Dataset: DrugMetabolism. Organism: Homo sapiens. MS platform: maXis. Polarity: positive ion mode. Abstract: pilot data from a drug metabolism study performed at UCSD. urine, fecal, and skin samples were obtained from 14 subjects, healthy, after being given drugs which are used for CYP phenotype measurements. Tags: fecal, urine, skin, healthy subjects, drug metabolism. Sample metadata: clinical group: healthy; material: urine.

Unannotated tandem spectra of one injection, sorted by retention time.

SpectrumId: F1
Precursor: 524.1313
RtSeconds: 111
masses: [214.0521, 167.0939, 524.1307, 215.0531, 152.0678, 184.0975, 342.8873, 401.0317, 216.0514, 168.1075, 196.0300, 463.9751, 486.9804, 135.0615, 165.0096, 166.0881, 388.8529, 463.0020, 497.0920, 146.0476, 330.0887, 197.0521]
heights: [999, 305, 179, 120, 101, 91, 64, 64, 62, 60, 56, 52, 52, 47, 47, 43, 43, 43, 43, 41, 41, 39]

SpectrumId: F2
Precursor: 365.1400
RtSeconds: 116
masses: [152.0002, 253.9453, 363.2386, 321.0083, 289.9608]
heights: [999, 922, 884, 845, 807]

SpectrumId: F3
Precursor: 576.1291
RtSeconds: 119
masses: [415.0790, 397.0729, 416.0841, 236.0231, 254.0350, 218.0114, 345.1084, 398.0698, 425.0176, 340.0461, 192.0291, 180.0625, 353.0777, 401.0672, 417.0624, 228.0500, 438.1061, 237.0197, 418.0947, 471.9499, 355.9778, 237.0434]
heights: [999, 754, 323, 159, 135, 116, 103, 98, 92, 79, 78, 76, 74, 74, 74, 70, 70, 65, 65, 63, 61, 59]

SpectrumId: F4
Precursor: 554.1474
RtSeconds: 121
masses: [214.0513, 184.0947, 165.0657, 341.0931, 195.0234, 478.5486, 236.0233, 167.1036, 136.0509, 257.9657, 371.0533, 363.0637, 303.8973, 512.5759, 514.8737, 548.9793, 524.2120, 425.9696, 435.9992, 167.0711, 469.0289, 342.1038]
heights: [999, 293, 178, 155, 145, 121, 114, 111, 101, 101, 101, 98, 94, 94, 91, 91, 87, 84, 84, 77, 77, 74]

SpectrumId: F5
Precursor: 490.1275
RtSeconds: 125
masses: [490.1318, 314.0977, 315.0983, 115.0461, 203.0322, 268.1562, 358.9908, 338.9335, 400.9865, 149.0557, 361.9601, 259.9839, 302.9679, 156.0463, 295.0784, 409.0091, 443.8820, 412.1860, 447.0811, 159.0174, 266.0983, 447.1699]
heights: [999, 425, 230, 91, 83, 73, 73, 71, 71, 68, 61, 56, 53, 51, 51, 51, 51, 48, 48, 46, 46, 40]

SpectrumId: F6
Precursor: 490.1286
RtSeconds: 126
masses: [314.0975, 490.1298, 315.0945, 198.9490, 353.0359, 487.5512, 242.0900, 326.0500, 369.9937, 213.0955, 270.0039, 389.0197, 161.0145, 376.0188, 390.8907, 377.9350, 432.1810, 321.9990, 387.9971, 438.8544, 241.0966, 459.1255]
heights: [999, 450, 174, 125, 112, 112, 102, 99, 95, 92, 92, 92, 89, 85, 82, 79, 79, 76, 76, 76, 72, 72]

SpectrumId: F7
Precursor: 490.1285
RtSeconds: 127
masses: [490.1316, 314.0954, 280.1109, 315.1088, 314.1297, 145.0509, 316.9986, 346.8210, 370.1165, 83.0181, 391.0804, 255.0455, 391.0573, 388.8820, 482.2099, 487.2784, 214.9502, 386.9329, 184.0764, 332.9949, 385.3380, 390.1871]
heights: [999, 425, 106, 96, 80, 56, 49, 47, 45, 44, 42, 35, 35, 33, 33, 33, 31, 31, 28, 28, 28, 28]

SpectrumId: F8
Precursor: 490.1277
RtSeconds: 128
masses: [490.1247, 314.0944, 315.0963, 316.1085, 487.5574, 348.8506, 182.0620, 488.1917, 249.0351, 373.2371, 278.8699, 469.0443, 250.0601, 377.8294, 406.8431, 151.0938, 282.1162, 420.2733, 409.0988, 420.1976, 480.8134, 337.8474]
heights: [999, 964, 373, 118, 105, 75, 67, 67, 64, 64, 62, 62, 59, 59, 59, 56, 56, 56, 51, 51, 51, 48]

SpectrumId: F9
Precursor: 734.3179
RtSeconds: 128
masses: [420.2005, 421.2082, 654.9132, 378.0498, 538.5729, 486.9767, 627.7447, 287.1020, 466.0545, 723.8038, 194.1049, 638.1252, 675.7428, 679.1190, 211.0428, 552.8981, 609.5733, 441.0522, 447.4259, 458.0214, 286.0449, 376.9250]
heights: [999, 279, 135, 124, 111, 98, 98, 91, 84, 84, 81, 81, 81, 81, 77, 74, 74, 71, 71, 71, 64, 64]

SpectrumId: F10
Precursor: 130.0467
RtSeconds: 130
masses: [130.0470, 84.0388, 91.0500, 102.0382, 98.9672, 97.0000, 83.0554, 84.9293]
heights: [999, 951, 93, 87, 85, 79, 56, 48]

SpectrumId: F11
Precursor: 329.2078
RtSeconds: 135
masses: [329.2101, 168.1000, 149.0562, 162.1100, 271.1361, 297.1090, 282.0804, 169.1052, 199.0246, 249.8703, 310.8910, 131.0836, 253.0784, 253.9205, 287.0014, 265.0251, 270.1421, 291.1236, 272.1114, 279.0989, 257.1046, 273.1060]
heights: [999, 412, 169, 115, 87, 77, 65, 56, 51, 51, 45, 44, 44, 44, 42, 40, 38, 38, 37, 37, 35, 35]

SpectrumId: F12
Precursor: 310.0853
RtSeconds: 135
masses: [181.0416, 130.0471, 310.0876, 182.0448, 183.0364, 166.0170]
heights: [999, 260, 176, 132, 30, 22]

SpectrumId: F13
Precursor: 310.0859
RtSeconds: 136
masses: [181.0412, 130.0471, 310.0851, 182.0433]
heights: [999, 260, 177, 108]

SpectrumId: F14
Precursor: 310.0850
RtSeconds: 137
masses: [181.0424, 130.0476, 310.0849, 182.0410, 84.0395, 229.0540, 259.9574, 174.9740, 290.0221, 268.0297, 182.0630, 181.0093, 291.1290, 226.9642, 180.9873, 88.0276, 192.0284, 175.1144, 181.2014, 271.0313]
heights: [999, 207, 156, 92, 58, 40, 39, 38, 35, 34, 32, 30, 27, 25, 23, 21, 21, 20, 20, 20]

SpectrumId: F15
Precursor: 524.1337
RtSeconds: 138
masses: [524.1340, 522.1558, 346.1235, 348.1020, 349.1086, 168.1008, 182.0614, 284.1372, 347.1264, 214.0563, 150.0963, 165.0666, 151.0962, 347.0900, 460.1696, 338.1111, 337.1101, 313.1457, 183.0699, 422.1194, 135.0488, 314.8970]
heights: [999, 625, 362, 261, 98, 63, 61, 61, 52, 43, 32, 30, 24, 24, 23, 20, 18, 17, 16, 16, 15, 15]

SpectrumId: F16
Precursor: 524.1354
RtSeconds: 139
masses: [522.1522, 524.1379, 346.1237, 348.1014, 346.0910, 182.0607, 349.1030, 393.1492, 214.0508, 150.0860, 347.1225, 136.0730, 216.0874, 346.1923, 435.9871, 300.1068, 345.1111, 121.0872, 360.4400, 489.1947, 460.0181, 337.1000]
heights: [999, 871, 443, 245, 115, 87, 71, 70, 65, 62, 61, 44, 36, 34, 33, 32, 30, 30, 30, 30, 29, 27]

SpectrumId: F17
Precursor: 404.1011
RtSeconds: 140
masses: [404.1046, 228.0679, 163.0776, 370.1614, 398.1153, 337.1073, 164.0776, 187.1064, 363.8636, 383.9409, 363.9336, 213.0763, 265.0733, 244.0840, 382.9559]
heights: [999, 406, 139, 91, 85, 75, 69, 64, 59, 59, 53, 51, 51, 48, 45]

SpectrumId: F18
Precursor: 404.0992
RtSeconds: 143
masses: [228.0685, 404.1042, 133.0794, 163.0706, 209.0129, 385.1933, 402.1758, 315.0896, 174.0528, 217.8819, 227.1658, 173.0817, 193.1198, 189.0233, 198.0701, 203.0579, 274.8976, 284.0275, 355.1985, 212.1034, 214.8678, 143.0975]
heights: [999, 960, 136, 130, 101, 89, 89, 86, 83, 83, 83, 77, 77, 74, 71, 71, 71, 71, 71, 68, 68, 65]

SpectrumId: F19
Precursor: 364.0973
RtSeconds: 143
masses: [364.0982, 184.0939, 170.0850, 300.1293, 135.0477, 182.0848, 252.9857, 266.0973, 317.0903, 362.0905, 264.9123, 219.1390, 138.0849, 358.0172, 165.0840, 167.0868, 296.0178, 340.7803, 347.1194, 107.0433, 288.9901, 261.0599]
heights: [999, 757, 288, 280, 272, 265, 257, 250, 250, 235, 227, 204, 197, 197, 189, 182, 182, 182, 182, 174, 174, 166]

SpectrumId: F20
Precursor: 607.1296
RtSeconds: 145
masses: [337.1009, 338.1068, 562.5287, 209.1274, 338.1468, 406.9899, 228.0709, 317.9779, 367.0193, 572.9271, 250.0295, 295.1429, 365.1256, 434.9434, 473.5652, 556.2752, 512.9091, 514.9759, 274.0963, 293.0101, 432.1093, 173.0654]
heights: [999, 254, 107, 91, 80, 80, 77, 77, 77, 72, 69, 69, 69, 69, 69, 69, 67, 61, 59, 59, 56, 51]

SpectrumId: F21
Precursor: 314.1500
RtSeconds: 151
masses: [149.0575, 314.1464, 105.0324, 150.0620, 298.1124, 251.0190, 253.0379, 292.0870, 157.9263, 281.1225, 219.0588, 280.1096, 299.1132, 264.8989, 250.0758, 153.0476, 223.0614, 102.9760, 179.0578, 224.8827, 265.0888, 163.0741]
heights: [999, 576, 90, 79, 57, 49, 40, 40, 39, 32, 29, 29, 29, 28, 27, 26, 26, 25, 25, 25, 25, 23]

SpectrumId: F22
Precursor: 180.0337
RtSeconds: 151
masses: [180.0323, 165.0095, 137.0108, 168.0650, 139.0606, 122.0555, 170.0635, 151.0778, 137.0551, 150.0474, 163.0641, 158.0583, 106.0734, 137.0813, 150.0650, 163.0272, 134.9371, 166.0380, 106.0578]
heights: [999, 296, 103, 94, 76, 73, 52, 49, 37, 37, 37, 35, 34, 30, 30, 29, 23, 23, 22]

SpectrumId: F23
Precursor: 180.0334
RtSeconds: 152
masses: [180.0343, 150.0493, 163.0598, 165.0070, 122.0573, 166.0509, 107.0675, 139.0600, 151.0491, 139.0773, 169.0704, 152.1177, 168.0637, 137.0135, 136.0694, 137.0830, 153.1347, 164.0573]
heights: [999, 528, 452, 291, 252, 240, 155, 128, 103, 100, 85, 76, 76, 67, 64, 58, 58, 58]

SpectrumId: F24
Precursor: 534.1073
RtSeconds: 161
masses: [534.1082, 340.0674, 341.0642, 358.0757, 360.0663, 273.0620, 311.0701, 373.0962, 439.9788, 246.9300, 278.0308, 290.0406, 217.0170, 337.1034, 315.0925, 363.1152, 390.8220, 440.2767, 233.0875, 452.0706, 457.0157, 312.0673]
heights: [999, 437, 240, 167, 150, 83, 58, 56, 53, 47, 46, 42, 41, 38, 36, 36, 36, 36, 35, 35, 35, 33]

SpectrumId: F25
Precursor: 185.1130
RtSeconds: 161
masses: [185.1139, 163.1127, 126.9491, 149.1239, 172.0581, 101.9444, 153.0579, 163.0005, 161.0385, 75.0177, 163.9484, 142.9571, 125.9875, 145.1038, 154.9514, 181.0056]
heights: [999, 161, 109, 109, 97, 92, 92, 92, 89, 78, 78, 70, 58, 56, 50, 50]

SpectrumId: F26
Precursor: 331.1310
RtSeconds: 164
masses: [331.1305, 149.0560, 283.1302, 316.1101, 273.1512, 272.1479, 150.0626, 150.0921, 298.1556, 308.9373, 315.0928, 282.1171, 198.0895, 258.1270, 151.0921, 252.0825, 301.1235, 317.1164, 267.1016, 299.1497, 120.0741, 165.0205]
heights: [999, 178, 38, 32, 26, 25, 24, 24, 22, 20, 20, 19, 17, 16, 16, 16, 14, 13, 13, 12, 11, 11]

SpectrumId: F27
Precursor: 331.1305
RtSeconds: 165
masses: [331.1308, 149.0574, 283.1248, 316.1008, 298.1516, 301.0786, 272.1474, 150.0602, 259.1327, 297.1448, 258.1349, 299.1485, 232.0503, 150.0948, 136.0147, 298.7029, 175.1458, 262.9432, 271.1028, 152.0910, 240.1168, 292.0608]
heights: [999, 136, 44, 30, 21, 18, 17, 15, 15, 14, 13, 13, 12, 11, 10, 10, 10, 10, 9, 9, 9, 9]

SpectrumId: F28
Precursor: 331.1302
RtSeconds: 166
masses: [331.1309, 149.0583, 273.1534, 316.1049, 258.1325, 272.1569, 230.1260, 283.1266, 298.1447, 120.0756, 249.0831, 150.0900, 151.1107, 123.1127, 329.2109, 299.1464, 317.1030, 297.1418, 258.1593, 217.1169, 312.0760, 150.0643]
heights: [999, 189, 22, 22, 15, 15, 13, 13, 13, 12, 12, 11, 11, 10, 10, 10, 9, 8, 8, 8, 8, 7]

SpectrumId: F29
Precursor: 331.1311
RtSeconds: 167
masses: [331.1306, 149.0582, 316.1104, 298.1511, 150.0887, 301.0804, 233.1119, 136.0768, 258.1291, 272.1503, 314.1088, 188.0892, 120.0820, 182.0636, 180.0470, 207.0721, 273.1501, 329.2316, 306.9448, 329.1783, 273.0988, 107.0839]
heights: [999, 122, 28, 25, 24, 24, 16, 13, 13, 12, 12, 12, 12, 12, 11, 11, 11, 11, 10, 10, 9, 9]

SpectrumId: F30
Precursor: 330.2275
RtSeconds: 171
masses: [149.0578, 328.2133, 315.0943, 125.0906, 298.1514, 283.0645, 123.1102, 313.2142, 283.1245, 143.0551, 230.1326, 121.0834, 150.0600, 251.0436, 281.1925, 196.0832, 316.1028, 208.9092, 258.1346, 299.0620, 85.0206, 286.9883]
heights: [999, 340, 213, 130, 118, 99, 93, 90, 87, 84, 80, 74, 74, 74, 74, 71, 71, 68, 68, 68, 62, 62]
